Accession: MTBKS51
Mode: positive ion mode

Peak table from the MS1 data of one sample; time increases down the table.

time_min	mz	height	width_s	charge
17.08	408.362	8.5e1	28	-
17.08	399.315	8.3e1	7	-
17.08	417.317	6.6e1	7	-
17.08	377.315	5.7e1	5	-
17.08	745.597	5.4e1	12	-
17.08	291.256	5.4e1	20	-
17.08	402.297	5.3e1	10	-
17.08	733.577	5.2e1	4	-
17.08	758.593	4.8e1	8	-
17.09	495.456	1.1e2	3	-
17.09	476.419	8.8e1	15	-
17.09	568.591	8.8e1	3	1
17.09	539.533	7.9e1	3	-
17.09	470.453	6.6e1	6	-
17.09	403.309	6.6e1	16	-
17.09	472.382	6.1e1	8	-
17.09	677.501	5.7e1	5	-
17.09	694.623	5.2e1	5	-
17.09	704.529	5.0e1	11	-
17.09	742.615	5.0e1	3	-
17.10	393.322	1.1e2	23	-
17.10	449.386	1.0e2	24	-
17.10	682.590	8.1e1	6	-
17.10	471.375	7.9e1	13	-
17.10	920.736	6.3e1	7	1
17.10	790.602	6.2e1	12	-
17.10	498.506	5.3e1	5	-
17.11	366.323	1.1e2	75	-
17.11	569.483	1.1e2	3	-
17.11	599.506	1.0e2	9	-
17.11	644.608	9.7e1	5	-
17.11	595.504	9.7e1	10	-
17.11	411.362	7.9e1	54	-
17.11	641.548	7.8e1	9	-
17.11	354.295	6.3e1	2	-
17.11	395.340	6.2e1	12	-
17.11	418.337	3.4e1	3	-
17.11	679.696	3.2e1	4	-
17.12	503.427	1.1e2	4	-
17.12	437.383	9.0e1	12	-
17.12	429.320	8.5e1	7	-
17.12	102.092	6.9e1	27	-
17.12	732.569	5.8e1	5	-
17.12	458.364	4.7e1	5	-
17.12	730.572	4.6e1	4	-
17.12	716.718	4.6e1	5	-
17.12	215.131	4.4e1	4	-
17.12	772.595	3.8e1	5	-
17.12	613.199	3.6e1	6	-
17.12	617.494	9.7e1	18	-
17.12	660.639	9.0e1	3	-
17.12	394.348	8.3e1	6	-
17.12	291.259	5.9e1	6	-
17.12	650.535	4.9e1	6	-
17.12	730.579	4.8e1	4	-
17.12	195.126	4.2e1	35	-
17.12	182.192	3.8e1	6	-
17.13	459.357	1.1e2	22	-
17.13	597.522	9.3e1	3	-
17.13	703.558	8.5e1	9	-
17.13	728.617	7.3e1	4	-
17.13	554.458	6.7e1	17	-
17.13	688.676	5.7e1	8	-
17.13	336.300	5.6e1	14	-
17.13	382.338	5.6e1	5	-
17.14	700.581	1.1e2	3	-
17.14	451.400	1.1e2	47	-
17.14	613.528	1.0e2	6	-
17.14	415.308	1.0e2	26	-
17.14	545.480	1.0e2	5	-
17.14	425.385	7.9e1	8	-
17.14	462.398	7.0e1	10	-
17.14	381.326	6.9e1	22	-
17.14	354.293	6.6e1	20	-
17.14	610.528	5.7e1	7	-
17.14	677.669	5.6e1	5	-
17.14	444.346	4.5e1	8	-
17.15	569.477	9.6e1	6	-
17.15	469.359	9.3e1	4	-
17.15	478.430	9.2e1	6	-
17.15	394.344	8.8e1	15	-
17.15	532.377	4.5e1	4	-
17.15	762.585	3.6e1	5	-
17.15	786.621	3.1e1	3	-
17.16	587.502	1.1e2	15	-
17.16	657.571	1.0e2	7	-
17.16	509.482	1.0e2	11	-
17.16	501.413	9.7e1	21	-
17.16	515.429	9.3e1	11	-
17.16	492.447	9.2e1	4	-
17.16	518.463	8.7e1	6	-
17.16	417.324	7.9e1	5	-
17.16	512.521	7.6e1	20	-
17.16	595.611	7.1e1	5	-
17.16	751.538	6.8e1	8	-
17.16	215.129	5.5e1	14	-
17.16	789.624	4.2e1	4	-
17.17	475.403	1.1e2	33	-
17.17	568.582	1.0e2	19	-
17.17	544.474	9.0e1	12	-
17.17	405.322	8.2e1	30	-
17.17	407.339	7.9e1	9	-
17.17	624.652	7.2e1	7	-
17.17	383.337	5.8e1	35	-
17.17	705.526	5.7e1	5	-
17.17	712.620	9.2e1	10	-
17.17	666.684	6.2e1	4	-
17.17	612.195	6.0e1	11	-
17.17	322.302	5.9e1	9	-
17.17	460.376	5.3e1	5	-
17.18	582.605	1.1e2	6	-
17.18	495.465	8.5e1	5	-
17.18	488.404	7.9e1	7	-
17.18	682.605	7.3e1	4	-
17.18	690.685	7.0e1	11	-
17.18	665.553	5.2e1	5	-
17.18	433.354	4.9e1	3	-
17.18	791.605	4.3e1	4	-
17.18	527.546	3.6e1	10	-
17.18	112.091	3.0e1	12	-
17.19	533.484	1.1e2	16	-
17.19	465.409	1.1e2	16	-
17.19	530.449	9.8e1	5	-
17.19	380.336	8.9e1	17	-
17.19	744.595	7.6e1	8	-
17.19	594.493	7.4e1	4	-
17.19	788.634	5.0e1	5	-
17.19	355.293	4.6e1	3	-
17.19	389.286	3.1e1	5	-
17.20	657.557	9.9e1	4	-
17.20	466.415	9.4e1	5	-
17.20	504.445	9.2e1	10	-
17.20	699.606	8.2e1	4	-
17.20	567.559	8.1e1	4	-
17.20	595.605	7.6e1	12	-
17.20	702.693	5.4e1	12	-
17.20	377.312	5.1e1	10	-
17.20	756.643	4.8e1	2	-
17.20	675.655	4.8e1	6	-
17.20	229.146	4.5e1	8	-
17.20	416.317	3.3e1	4	-
17.21	507.468	1.1e2	5	-
17.21	518.456	1.0e2	6	-
17.21	480.439	9.8e1	8	-
17.21	540.446	8.7e1	6	-
17.21	652.675	8.3e1	9	-
17.21	464.416	8.2e1	11	-
17.21	582.497	6.9e1	6	-
17.21	661.504	5.2e1	5	-
17.21	651.662	5.1e1	7	-
17.21	597.624	4.8e1	10	-
17.21	706.718	4.6e1	17	-
17.21	382.328	4.4e1	7	-
17.21	684.222	2.9e1	8	-
17.22	479.430	1.1e2	30	-
17.22	640.555	9.1e1	6	-
17.22	568.479	8.1e1	5	-
17.22	630.496	6.8e1	7	-
17.22	678.696	5.7e1	8	-
17.22	760.594	5.2e1	5	-
17.22	772.629	4.3e1	3	-
17.23	684.604	1.1e2	6	-
17.23	463.405	1.0e2	9	-
17.23	546.502	1.0e2	5	-
17.23	495.457	9.8e1	4	-
17.23	674.656	9.7e1	11	-
17.23	561.513	9.0e1	3	-
17.23	420.342	8.1e1	5	-
17.23	313.239	7.3e1	24	-
17.23	446.343	6.0e1	7	-
17.23	763.558	4.8e1	3	-
17.23	349.300	4.2e1	19	-
17.23	364.344	3.0e1	4	-
17.23	612.531	1.1e2	16	-
17.23	630.595	9.8e1	8	-
17.23	503.437	9.4e1	5	-
17.23	555.475	8.9e1	2	-
17.23	453.414	8.0e1	8	-
17.23	719.555	6.7e1	7	-
17.23	692.714	6.5e1	5	-
17.23	444.352	4.8e1	4	-
17.23	704.723	4.3e1	5	-
17.23	331.210	4.3e1	5	-
17.23	359.244	4.2e1	7	-
17.23	755.607	3.8e1	4	-
17.23	149.025	3.7e1	11	-
17.24	489.340	1.0e2	4	-
17.24	450.399	8.4e1	22	-
17.24	641.549	7.7e1	6	-
17.24	516.438	7.6e1	9	-
17.24	609.519	6.9e1	4	-
17.24	385.299	6.7e1	11	-
17.24	569.595	5.1e1	3	-
17.24	704.542	4.4e1	3	-
17.24	182.194	3.9e1	7	-
17.25	545.481	9.8e1	4	-
17.25	654.585	7.4e1	6	-
17.25	638.659	7.2e1	3	-
17.25	462.396	7.2e1	6	-
17.25	421.350	6.6e1	9	-
17.25	707.505	5.5e1	5	-
17.25	555.571	4.2e1	5	-
17.25	369.312	4.2e1	3	-
17.25	784.640	3.4e1	3	-
17.26	541.447	9.8e1	5	-
17.26	540.552	9.3e1	42	-
17.26	613.534	8.4e1	4	-
17.26	420.339	7.9e1	11	-
17.26	514.424	7.0e1	6	-
17.26	678.681	6.9e1	2	-
17.26	733.568	5.6e1	3	-
17.26	402.298	5.5e1	5	-
17.26	700.674	4.7e1	5	-
17.26	677.482	4.7e1	8	-
17.26	458.359	4.1e1	3	-
17.26	412.390	3.9e1	5	-
17.27	423.351	1.1e2	3	-
17.27	589.518	1.0e2	3	-
17.27	459.355	9.8e1	19	-
17.27	591.563	9.7e1	14	-
17.27	599.529	8.6e1	5	-
17.27	426.397	5.9e1	16	-
17.27	608.499	5.1e1	6	-
17.27	570.606	4.4e1	6	-
17.27	434.377	4.2e1	9	-
17.27	229.146	3.9e1	4	-
17.27	505.326	3.8e1	4	-
17.28	527.439	1.1e2	6	-
17.28	463.398	1.0e2	4	-
17.28	467.423	9.6e1	5	-
17.28	515.429	9.4e1	10	-
17.28	502.425	6.1e1	3	-
17.28	322.296	5.4e1	8	-
17.28	752.533	3.7e1	4	-
17.28	556.590	3.7e1	4	-
17.28	427.402	3.5e1	4	-
17.28	505.445	1.1e2	22	-
17.28	391.298	1.1e2	8	-
17.28	558.489	9.7e1	4	-
17.28	630.607	9.5e1	4	-
17.28	407.340	9.2e1	29	-
17.28	518.463	8.7e1	4	-
17.28	408.362	8.4e1	6	-
17.28	583.496	8.2e1	7	-
17.28	422.369	8.0e1	13	-
17.28	417.316	7.5e1	9	-
17.28	397.341	7.4e1	14	-
17.28	665.461	4.8e1	4	-
17.28	251.191	3.5e1	4	-
17.28	398.363	3.4e1	3	-
17.29	455.393	1.1e2	7	-
17.29	616.483	1.0e2	9	-
17.29	568.485	7.5e1	4	-
17.29	673.554	6.1e1	8	-
17.29	448.387	6.1e1	7	-
17.29	497.403	5.8e1	4	-
17.29	537.183	3.7e1	5	-
17.30	546.493	1.1e2	9	-
17.30	561.512	1.0e2	5	-
17.30	746.584	9.3e1	10	-
17.30	582.500	7.2e1	6	-
17.30	476.409	6.9e1	5	-
17.30	689.565	6.7e1	4	-
17.30	790.618	6.6e1	13	-
17.30	717.575	5.8e1	3	-
17.30	291.253	4.8e1	4	-
17.30	182.190	3.1e1	4	-
17.31	555.466	8.8e1	8	-
17.31	525.518	8.6e1	9	-
17.31	726.636	7.5e1	4	-
17.31	690.544	4.1e1	4	-
17.32	443.341	1.0e2	20	-
17.32	687.598	7.3e1	4	-
17.32	663.668	5.1e1	3	-
17.32	368.318	4.4e1	4	-
17.32	392.303	4.2e1	4	-
17.33	633.580	9.4e1	4	-
17.33	371.286	7.8e1	8	-
17.33	565.554	7.5e1	3	-
17.33	381.332	7.0e1	5	-
17.33	596.509	6.6e1	4	-
17.33	637.644	6.4e1	5	-
17.33	658.635	6.4e1	5	-
17.33	577.393	5.4e1	4	-
17.33	745.595	4.7e1	7	-
17.33	556.583	4.4e1	7	-
17.33	759.597	4.0e1	2	-
17.33	832.652	3.8e1	5	-
17.34	685.457	1.0e2	5	1
17.34	504.446	8.1e1	5	-
17.34	540.448	7.2e1	7	-
17.34	715.577	6.7e1	5	-
17.34	676.675	6.5e1	5	-
17.34	381.328	6.5e1	7	-
17.34	674.672	6.5e1	5	-
17.34	511.407	5.5e1	6	-
17.34	749.546	4.9e1	8	-
17.34	474.400	4.8e1	4	-
17.34	722.546	4.6e1	4	-
17.34	685.445	1.1e2	8	-
17.34	391.293	1.1e2	17	-
17.34	660.645	1.0e2	13	-
17.34	473.380	9.9e1	3	-
17.34	481.447	9.8e1	14	-
17.34	714.592	6.5e1	6	-
17.34	744.604	6.4e1	6	-
17.34	748.570	6.3e1	10	-
17.34	547.387	4.3e1	5	-
17.35	680.495	1.1e2	5	-
17.35	452.412	1.0e2	3	-
17.35	530.449	9.7e1	5	-
17.35	415.309	9.6e1	15	-
17.35	421.348	8.2e1	5	-
17.35	672.537	7.8e1	6	-
17.35	457.352	6.0e1	11	-
17.35	772.250	4.3e1	3	-
17.35	665.691	3.7e1	4	-
17.35	331.213	3.5e1	8	-
17.36	700.576	1.1e2	15	-
17.36	495.464	8.8e1	5	-
17.36	672.646	7.1e1	3	-
17.36	471.381	6.7e1	3	-
17.36	403.305	5.3e1	6	-
17.36	758.609	4.4e1	9	-
17.36	795.598	3.8e1	5	-
17.36	997.737	3.3e1	4	-
17.37	630.596	1.0e2	2	-
17.37	619.578	1.0e2	4	-
17.37	726.643	8.4e1	6	-
17.37	655.560	8.4e1	13	-
17.37	467.435	7.7e1	4	-
17.37	609.521	7.1e1	4	-
17.37	727.604	6.7e1	5	-
17.37	436.385	6.4e1	5	-
17.37	624.540	6.3e1	5	-
17.37	553.563	5.9e1	3	-
17.37	707.531	5.8e1	5	-
17.37	736.567	5.5e1	4	-
17.37	667.554	5.1e1	5	-
17.37	949.734	4.5e1	3	-
17.37	472.379	4.0e1	4	-
17.38	746.573	7.5e1	4	-
17.38	394.350	7.3e1	6	-
17.38	402.301	5.8e1	6	-
17.38	498.502	5.7e1	4	-
17.38	630.479	5.1e1	3	-
17.38	756.666	5.0e1	5	-
17.38	229.147	4.3e1	12	-
17.38	680.726	3.4e1	3	-
17.39	480.443	1.1e2	11	-
17.39	510.499	1.1e2	20	-
17.39	670.585	9.9e1	4	-
17.39	690.692	5.7e1	4	-
17.39	612.181	8.0e1	4	-
17.39	747.573	7.7e1	6	-
17.39	367.322	6.1e1	5	-
17.39	953.688	6.1e1	4	-
17.39	377.324	4.8e1	7	-
17.39	918.728	4.7e1	4	-
17.39	791.606	3.8e1	7	-
17.40	568.579	1.1e2	11	-
17.40	494.457	1.1e2	11	-
17.40	638.641	9.8e1	5	-
17.40	492.445	9.3e1	4	-
17.40	540.542	9.0e1	4	-
17.40	450.407	8.1e1	6	-
17.40	678.691	6.7e1	10	-
17.40	705.534	5.4e1	4	-
17.40	368.307	5.4e1	12	-
17.40	718.569	4.5e1	4	-
17.40	472.388	4.4e1	9	-
17.40	251.187	3.3e1	9	-
17.41	554.563	1.1e2	18	-
17.41	438.384	1.1e2	4	-
17.41	596.617	1.1e2	11	-
17.41	461.389	1.1e2	6	-
17.41	533.482	1.0e2	5	-
17.41	909.675	1.0e2	5	1
17.41	662.646	9.9e1	7	-
17.41	525.515	7.0e1	3	-
17.41	954.704	4.7e1	4	-
17.41	690.555	4.4e1	3	-
17.41	611.196	3.7e1	6	-
17.42	904.713	9.9e1	5	-
17.42	506.458	9.8e1	3	-
17.42	493.450	9.7e1	12	-
17.42	583.489	9.0e1	6	-
17.42	659.529	8.5e1	5	-
17.42	599.516	8.4e1	3	-
17.42	643.551	8.3e1	10	-
17.42	596.504	8.2e1	3	-
17.42	490.430	7.8e1	13	-
17.42	607.604	7.7e1	6	-
17.42	761.234	7.4e1	12	-
17.42	874.700	6.6e1	7	-
17.42	427.402	4.3e1	5	-
17.43	557.462	1.1e2	4	-
17.43	561.516	1.1e2	10	-
17.43	493.443	1.0e2	6	-
17.43	585.504	9.7e1	6	-
